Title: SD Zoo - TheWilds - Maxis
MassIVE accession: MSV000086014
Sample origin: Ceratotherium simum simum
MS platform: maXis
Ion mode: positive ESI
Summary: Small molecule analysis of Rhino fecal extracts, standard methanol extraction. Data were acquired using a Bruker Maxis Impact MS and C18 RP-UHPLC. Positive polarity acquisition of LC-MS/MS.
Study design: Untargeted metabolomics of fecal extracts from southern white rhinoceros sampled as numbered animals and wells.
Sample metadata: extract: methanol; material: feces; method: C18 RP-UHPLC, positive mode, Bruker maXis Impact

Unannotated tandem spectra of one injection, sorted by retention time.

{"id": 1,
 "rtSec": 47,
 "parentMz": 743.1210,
 "mz": [622.0291, 105.0703, 623.0311, 122.0959, 540.0063, 624.0295, 462.0955, 541.0011],
 "intensity": [100, 25, 25, 9, 5, 4, 4, 4]}

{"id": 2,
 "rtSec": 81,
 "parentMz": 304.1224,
 "mz": [304.1207, 180.1018, 194.1184, 286.1091, 101.0619, 258.1155, 210.1149, 154.0880, 192.1051, 238.0919],
 "intensity": [100, 29, 22, 21, 13, 9, 8, 7, 7, 7]}

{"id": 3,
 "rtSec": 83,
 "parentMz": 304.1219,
 "mz": [304.1205, 286.1133, 180.1042, 258.1134, 206.0846, 204.0724, 194.1186, 210.1131, 222.1171, 154.0870],
 "intensity": [100, 35, 20, 13, 12, 9, 9, 7, 6, 6]}

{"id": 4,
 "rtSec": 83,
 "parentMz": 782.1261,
 "mz": [144.0818, 622.0309, 161.1094, 145.0841, 623.0311, 162.1127, 644.0189],
 "intensity": [100, 17, 14, 10, 5, 4, 3]}

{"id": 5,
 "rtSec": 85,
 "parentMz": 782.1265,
 "mz": [144.0814, 622.0266, 161.1080, 145.0874, 623.0328, 143.0773, 162.1096],
 "intensity": [100, 19, 18, 16, 8, 4, 3]}

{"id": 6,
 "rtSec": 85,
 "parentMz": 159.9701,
 "mz": [144.0819, 143.0744, 117.0701, 115.0559, 155.0605, 128.0496, 103.0552, 144.0435, 145.0675, 127.0548],
 "intensity": [100, 37, 30, 19, 14, 9, 8, 8, 7, 6]}

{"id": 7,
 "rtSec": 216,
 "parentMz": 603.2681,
 "mz": [415.1642, 263.0818, 245.0704, 227.0602, 416.1678, 433.1762, 264.0831, 281.0910, 417.1687, 246.0735],
 "intensity": [100, 65, 41, 29, 25, 8, 7, 6, 5, 4]}

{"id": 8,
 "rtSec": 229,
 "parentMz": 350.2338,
 "mz": [348.2172, 230.1547, 350.2346, 267.1016, 295.0962, 225.0917, 249.0916, 164.0727, 221.0968, 178.0883],
 "intensity": [100, 83, 74, 70, 53, 28, 23, 18, 18, 16]}

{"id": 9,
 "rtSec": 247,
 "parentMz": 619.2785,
 "mz": [540.0059, 477.9896, 558.0164, 475.9937, 455.9861, 393.9729, 339.1356, 311.1401, 452.2191, 413.9748],
 "intensity": [100, 35, 30, 23, 23, 21, 17, 13, 12, 11]}

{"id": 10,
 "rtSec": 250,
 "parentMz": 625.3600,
 "mz": [622.0295, 623.0332, 540.0068, 468.2486, 593.3333, 477.9919, 558.0167, 344.1753, 594.3358, 393.9726],
 "intensity": [100, 25, 12, 10, 7, 5, 4, 4, 4, 3]}

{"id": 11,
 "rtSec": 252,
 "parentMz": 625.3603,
 "mz": [622.0294, 623.0328, 540.0072, 468.2505, 593.3348, 344.1735, 477.9877, 558.0152, 594.3372, 475.9921],
 "intensity": [100, 24, 13, 11, 9, 5, 4, 4, 4, 3]}

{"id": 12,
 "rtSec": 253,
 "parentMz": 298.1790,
 "mz": [166.0870, 285.1615, 83.0867, 126.0931, 211.1251, 124.0766, 152.0726, 213.1405, 272.1544, 146.0589],
 "intensity": [100, 86, 61, 52, 47, 38, 33, 33, 32, 31]}

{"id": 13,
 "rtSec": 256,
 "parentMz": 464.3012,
 "mz": [464.3019, 273.0418, 302.0434, 343.1328, 292.1950, 281.1163, 107.0527, 206.1187, 133.0660, 287.1985],
 "intensity": [100, 11, 7, 4, 3, 2, 2, 2, 2, 2]}

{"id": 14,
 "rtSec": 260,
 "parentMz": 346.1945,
 "mz": [333.0865, 334.0939, 240.1641, 305.0871, 291.1851, 137.0979, 275.2005, 133.1012, 198.1249, 145.1022],
 "intensity": [100, 19, 17, 13, 10, 9, 9, 8, 6, 6]}

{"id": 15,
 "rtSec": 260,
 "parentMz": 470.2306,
 "mz": [345.1449, 346.1466, 467.3209, 158.1182, 468.3295, 123.0441, 345.2186, 161.1330, 105.0729, 109.1021],
 "intensity": [100, 19, 18, 12, 10, 9, 8, 8, 8, 8]}

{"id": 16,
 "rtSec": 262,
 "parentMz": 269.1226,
 "mz": [175.0764, 133.0651, 251.1073, 209.0975, 176.0785, 162.0669, 119.0860, 107.0504, 121.0645, 135.0809],
 "intensity": [100, 14, 13, 11, 10, 9, 8, 7, 7, 6]}

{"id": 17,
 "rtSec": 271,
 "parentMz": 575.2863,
 "mz": [287.1392, 140.0715, 148.0761, 289.1552, 435.2140, 434.2092, 575.2894, 392.1977, 288.1433, 393.2031],
 "intensity": [100, 81, 80, 54, 30, 27, 21, 17, 17, 11]}

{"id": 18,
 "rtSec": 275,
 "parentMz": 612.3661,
 "mz": [180.1039, 487.2816, 612.3677, 488.2859, 303.1633, 237.1131, 484.2818, 181.1111, 311.1461, 309.1235],
 "intensity": [100, 89, 81, 20, 10, 10, 9, 9, 9, 8]}

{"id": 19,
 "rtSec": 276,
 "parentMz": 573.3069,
 "mz": [255.1876, 555.2956, 243.1862, 256.1894, 573.3068, 389.2486, 556.3043, 241.1723, 239.1550, 268.1584],
 "intensity": [100, 28, 27, 27, 23, 16, 12, 11, 9, 9]}

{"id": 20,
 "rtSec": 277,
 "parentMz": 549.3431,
 "mz": [300.1839, 299.1765, 549.3431, 425.2669, 301.1884, 424.2608, 426.2731],
 "intensity": [100, 48, 27, 19, 19, 11, 4]}

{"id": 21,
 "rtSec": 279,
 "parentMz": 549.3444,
 "mz": [300.1840, 299.1771, 549.3421, 301.1880, 425.2674, 424.2610, 426.2701, 302.1905, 285.1577],
 "intensity": [100, 50, 31, 24, 19, 12, 7, 5, 4]}

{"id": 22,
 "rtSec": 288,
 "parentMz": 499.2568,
 "mz": [305.1275, 287.1182, 269.1060, 386.2740, 499.2539, 306.1338, 323.1381, 237.1125, 288.1231, 404.2807],
 "intensity": [100, 62, 33, 24, 16, 15, 12, 9, 8, 8]}

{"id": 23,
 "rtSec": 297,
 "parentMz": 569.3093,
 "mz": [255.1865, 569.3083, 256.1926, 243.1892, 566.4091, 287.1425, 327.1390, 567.3549, 299.1399, 323.1429],
 "intensity": [100, 35, 34, 25, 20, 18, 17, 12, 10, 10]}

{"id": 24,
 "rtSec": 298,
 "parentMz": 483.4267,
 "mz": [483.4272, 378.3371, 114.1028, 396.3496, 123.0431, 237.1109, 420.3564, 295.1494, 379.3410, 205.0914],
 "intensity": [100, 15, 14, 13, 13, 11, 10, 7, 7, 6]}

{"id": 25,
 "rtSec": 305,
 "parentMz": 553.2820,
 "mz": [553.2822, 255.1851, 432.1913, 387.2322, 388.2386, 433.1943, 389.2435, 313.1186, 256.1895, 386.2215],
 "intensity": [100, 70, 46, 45, 42, 18, 14, 13, 12, 10]}

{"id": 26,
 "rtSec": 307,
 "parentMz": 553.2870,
 "mz": [255.1870, 386.2224, 553.2832, 387.2303, 388.2393, 267.1492, 360.2068, 550.4080, 256.1900, 430.2118],
 "intensity": [100, 89, 69, 63, 59, 42, 24, 23, 22, 21]}

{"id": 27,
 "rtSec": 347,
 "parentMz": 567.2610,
 "mz": [567.2593, 279.1151, 255.1506, 479.2130, 480.2155, 251.1177, 267.1211, 280.1172, 237.1101, 539.2605],
 "intensity": [100, 40, 18, 16, 13, 13, 13, 13, 12, 10]}

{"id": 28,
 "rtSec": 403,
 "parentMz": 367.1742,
 "mz": [365.2687, 347.2583, 237.1101, 179.0687, 348.2590, 365.1325, 137.0608, 121.0647, 277.1760, 135.1165],
 "intensity": [100, 63, 19, 14, 14, 13, 12, 9, 8, 8]}

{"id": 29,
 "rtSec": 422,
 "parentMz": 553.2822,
 "mz": [551.2665, 553.2789, 522.2265, 523.2349, 509.2571, 524.2362, 525.2867, 123.0414, 479.2773, 481.2937],
 "intensity": [100, 74, 18, 9, 6, 6, 5, 4, 4, 3]}

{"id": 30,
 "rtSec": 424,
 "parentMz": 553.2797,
 "mz": [553.2784, 551.2681, 509.2549, 551.3572, 522.2269, 481.2949, 523.2738, 523.2368, 526.2875, 482.3005],
 "intensity": [100, 83, 16, 15, 10, 7, 7, 6, 6, 4]}

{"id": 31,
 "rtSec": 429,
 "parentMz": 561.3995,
 "mz": [561.3975, 195.1026, 181.0847, 309.1638, 123.0425, 222.1167, 501.3025],
 "intensity": [100, 5, 5, 5, 4, 3, 3]}

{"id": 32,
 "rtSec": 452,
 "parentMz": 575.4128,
 "mz": [575.4138, 123.0450, 223.0955, 137.0566, 235.1353, 221.1151, 295.1484, 323.1466, 195.1019, 139.0074],
 "intensity": [100, 9, 6, 6, 6, 5, 5, 4, 4, 4]}

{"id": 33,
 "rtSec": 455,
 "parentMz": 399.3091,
 "mz": [399.3102, 209.0787, 123.0434, 340.3629, 237.1104, 181.0854, 137.0574, 365.1610, 179.1048, 211.0931],
 "intensity": [100, 16, 13, 9, 8, 7, 7, 5, 5, 5]}

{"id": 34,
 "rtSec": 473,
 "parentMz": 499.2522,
 "mz": [123.0426, 179.0688, 237.1094, 295.1500, 181.0842, 137.0593, 211.0931, 209.0780, 309.1641, 197.0796],
 "intensity": [100, 66, 63, 49, 46, 44, 39, 35, 35, 34]}

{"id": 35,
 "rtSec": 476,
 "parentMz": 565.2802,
 "mz": [565.2785, 524.2410, 493.3065, 123.0419, 507.2468, 163.0741, 520.2524, 510.2267, 533.2457, 293.1392],
 "intensity": [100, 6, 4, 4, 4, 3, 3, 3, 3, 3]}

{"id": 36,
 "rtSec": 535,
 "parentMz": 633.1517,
 "mz": [633.1495, 237.1087, 181.0833, 295.1529, 327.1773, 329.1529, 239.1227, 327.1413, 137.0587, 221.1155],
 "intensity": [100, 16, 14, 13, 11, 11, 10, 10, 9, 9]}

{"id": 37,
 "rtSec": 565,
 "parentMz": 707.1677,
 "mz": [707.1702, 197.0772, 295.1515, 237.1067, 253.1039, 195.1015, 137.0556, 123.0420, 211.0982, 226.9537],
 "intensity": [100, 7, 5, 5, 5, 5, 4, 4, 4, 4]}

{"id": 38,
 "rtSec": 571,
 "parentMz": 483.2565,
 "mz": [237.1098, 123.0428, 295.1519, 181.0843, 195.0993, 481.2810, 483.2540, 193.0848, 209.0798, 223.0948],
 "intensity": [100, 62, 57, 51, 45, 31, 28, 24, 24, 24]}

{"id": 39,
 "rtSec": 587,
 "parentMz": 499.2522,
 "mz": [123.0422, 237.1118, 195.0994, 295.1519, 223.0957, 181.0849, 235.1306, 137.0583, 267.1205, 209.0806],
 "intensity": [100, 64, 57, 53, 42, 40, 37, 35, 31, 27]}

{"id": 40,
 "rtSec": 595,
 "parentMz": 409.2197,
 "mz": [237.1106, 179.0676, 223.0970, 409.2161, 179.1047, 195.1003, 351.1772, 123.0429, 163.0738, 177.0898],
 "intensity": [100, 37, 27, 26, 22, 22, 19, 16, 15, 14]}

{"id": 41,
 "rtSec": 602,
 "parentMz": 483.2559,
 "mz": [237.1096, 295.1518, 123.0418, 195.1007, 179.0682, 235.1332, 209.0796, 181.0862, 193.0855, 251.1265],
 "intensity": [100, 89, 81, 60, 54, 52, 49, 42, 42, 41]}

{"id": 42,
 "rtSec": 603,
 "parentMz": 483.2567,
 "mz": [237.1111, 123.0427, 295.1523, 195.1009, 179.0693, 181.0840, 209.0795, 193.0829, 235.1308, 137.0596],
 "intensity": [100, 58, 56, 50, 35, 34, 33, 32, 28, 26]}

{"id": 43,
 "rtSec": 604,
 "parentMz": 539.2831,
 "mz": [237.1103, 295.1523, 123.0428, 195.1003, 181.0853, 537.3000, 235.1325, 209.0807, 293.1367, 351.1813],
 "intensity": [100, 76, 54, 49, 46, 38, 35, 34, 31, 30]}

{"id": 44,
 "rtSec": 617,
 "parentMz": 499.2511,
 "mz": [237.1104, 123.0432, 181.0831, 195.1004, 295.1514, 235.1331, 179.0673, 137.0589, 497.2750, 251.1263],
 "intensity": [100, 92, 67, 64, 58, 55, 52, 41, 38, 36]}

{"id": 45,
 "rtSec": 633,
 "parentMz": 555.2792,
 "mz": [237.1116, 123.0425, 295.1525, 195.1001, 251.1273, 181.0828, 311.1477, 193.0822, 223.0960, 553.2980],
 "intensity": [100, 81, 69, 50, 49, 44, 36, 33, 31, 30]}

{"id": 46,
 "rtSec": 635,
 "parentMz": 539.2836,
 "mz": [237.1105, 295.1527, 123.0420, 181.0839, 251.1254, 195.1006, 193.0836, 209.0797, 235.1324, 539.2807],
 "intensity": [100, 85, 69, 60, 56, 51, 41, 41, 40, 35]}

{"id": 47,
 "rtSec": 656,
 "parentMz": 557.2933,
 "mz": [123.0418, 237.1104, 181.0844, 295.1534, 251.1266, 311.1501, 195.0990, 557.2928, 193.0845, 235.1303],
 "intensity": [100, 95, 76, 58, 50, 47, 42, 42, 40, 36]}

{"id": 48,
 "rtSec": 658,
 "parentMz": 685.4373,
 "mz": [685.4360, 237.1101, 123.0432, 226.9529, 295.1555, 181.0842, 197.0781, 381.1902, 311.1474, 323.1475],
 "intensity": [100, 4, 3, 3, 3, 3, 3, 3, 3, 2]}

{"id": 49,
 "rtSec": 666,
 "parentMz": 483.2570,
 "mz": [237.1110, 123.0425, 295.1529, 195.0995, 181.0840, 483.2553, 179.0695, 209.0796, 481.2699, 235.1307],
 "intensity": [100, 67, 49, 43, 41, 37, 30, 28, 26, 25]}

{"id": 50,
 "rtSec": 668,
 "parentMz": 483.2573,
 "mz": [237.1109, 295.1525, 195.0999, 123.0433, 179.0687, 181.0861, 235.1313, 251.1283, 209.0789, 137.0587],
 "intensity": [100, 91, 63, 63, 44, 40, 33, 33, 32, 31]}

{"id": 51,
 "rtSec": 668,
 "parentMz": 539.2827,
 "mz": [237.1107, 295.1519, 123.0425, 251.1248, 195.0987, 293.1361, 181.0848, 235.1315, 200.9524, 539.2841],
 "intensity": [100, 73, 72, 46, 40, 36, 30, 29, 28, 28]}

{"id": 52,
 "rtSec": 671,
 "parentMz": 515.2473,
 "mz": [123.0435, 237.1103, 195.0994, 209.0780, 137.0589, 181.0836, 325.1617, 295.1554, 197.0794, 513.2700],
 "intensity": [100, 65, 51, 41, 41, 37, 27, 26, 26, 24]}

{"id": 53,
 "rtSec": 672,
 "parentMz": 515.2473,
 "mz": [237.1110, 123.0418, 181.0857, 295.1521, 209.0781, 195.0999, 137.0580, 197.0786, 251.1259, 193.0836],
 "intensity": [100, 61, 48, 38, 37, 37, 34, 29, 29, 27]}

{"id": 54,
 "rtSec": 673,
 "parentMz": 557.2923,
 "mz": [237.1094, 123.0434, 295.1497, 181.0835, 311.1493, 195.0990, 251.1248, 137.0574, 193.0840, 557.2921],
 "intensity": [100, 66, 58, 53, 50, 49, 49, 46, 41, 40]}

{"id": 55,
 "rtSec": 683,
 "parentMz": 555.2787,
 "mz": [237.1107, 123.0419, 195.1009, 181.0831, 209.0798, 295.1528, 226.9527, 553.2953, 158.9639, 179.0688],
 "intensity": [100, 79, 69, 67, 45, 44, 42, 41, 40, 39]}

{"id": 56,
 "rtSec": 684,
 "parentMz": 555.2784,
 "mz": [237.1116, 123.0431, 195.1001, 311.1459, 235.1310, 251.1279, 181.0844, 295.1519, 197.0765, 309.1674],
 "intensity": [100, 93, 57, 43, 41, 36, 35, 35, 34, 34]}

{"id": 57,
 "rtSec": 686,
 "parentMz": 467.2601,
 "mz": [237.1097, 295.1522, 123.0423, 465.2435, 467.2628, 195.0995, 181.0842, 179.0679, 221.1155, 235.1312],
 "intensity": [100, 77, 64, 57, 53, 50, 49, 46, 37, 34]}

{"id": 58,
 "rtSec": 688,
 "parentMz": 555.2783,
 "mz": [237.1112, 123.0424, 181.0841, 195.0992, 295.1516, 251.1257, 193.0830, 553.2990, 226.9520, 311.1490],
 "intensity": [100, 77, 74, 65, 65, 57, 54, 51, 47, 44]}

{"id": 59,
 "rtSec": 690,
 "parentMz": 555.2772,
 "mz": [237.1101, 123.0428, 181.0833, 195.1011, 295.1545, 251.1257, 193.0842, 235.1314, 226.9529, 137.0577],
 "intensity": [100, 82, 60, 49, 42, 37, 36, 33, 31, 28]}

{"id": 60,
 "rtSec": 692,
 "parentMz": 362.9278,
 "mz": [90.9778, 158.9647, 193.0853, 226.9508, 179.0679, 237.1103, 307.1540, 123.0439, 293.1368, 305.2116],
 "intensity": [100, 66, 36, 36, 29, 29, 24, 22, 19, 18]}
